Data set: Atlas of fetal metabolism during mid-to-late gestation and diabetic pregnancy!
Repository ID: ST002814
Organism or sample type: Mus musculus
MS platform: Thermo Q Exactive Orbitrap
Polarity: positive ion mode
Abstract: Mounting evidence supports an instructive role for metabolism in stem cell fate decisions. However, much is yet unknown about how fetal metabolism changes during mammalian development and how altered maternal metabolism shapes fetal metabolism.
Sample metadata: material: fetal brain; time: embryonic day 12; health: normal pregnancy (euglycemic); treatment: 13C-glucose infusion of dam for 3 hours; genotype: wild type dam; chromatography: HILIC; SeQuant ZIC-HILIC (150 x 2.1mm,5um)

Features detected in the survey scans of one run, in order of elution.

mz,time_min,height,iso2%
176.900,18.93,4.4e4,-
440.784,18.93,4.2e4,-
240.873,18.93,4.1e4,-
560.724,18.93,3.8e4,44
462.766,18.93,3.7e4,-
176.868,18.93,3.6e4,-
478.740,18.93,3.5e4,-
160.923,18.93,3.4e4,-
414.742,18.93,3.4e4,-
722.679,18.93,3.3e4,-
760.636,18.93,2.8e4,60
640.696,18.93,2.6e4,68
94.933,18.93,2.0e4,-
676.654,18.93,1.9e4,-
176.864,18.93,1.9e4,-
738.652,18.93,1.9e4,-
576.698,18.93,1.9e4,-
806.662,18.93,1.8e4,-
157.979,18.93,1.8e4,-
280.827,18.93,1.6e4,-
420.750,18.93,1.6e4,-
498.724,18.93,1.6e4,-
678.652,18.93,1.5e4,-
198.898,18.93,1.5e4,-
416.740,18.93,1.4e4,-
683.692,18.93,1.3e4,-
176.885,18.93,1.3e4,-
260.898,18.93,1.2e4,-
610.702,18.93,1.2e4,-
766.642,18.93,1.1e4,-
598.679,18.93,1.1e4,-
240.886,18.93,1.1e4,-
930.596,18.93,1.1e4,-
962.544,18.93,1.0e4,-
302.808,18.93,9.9e3,-
711.656,18.93,9.9e3,-
884.569,18.93,9.7e3,-
753.646,18.93,9.6e3,-
653.691,18.93,9.4e3,-
89.069,18.93,8.6e3,-
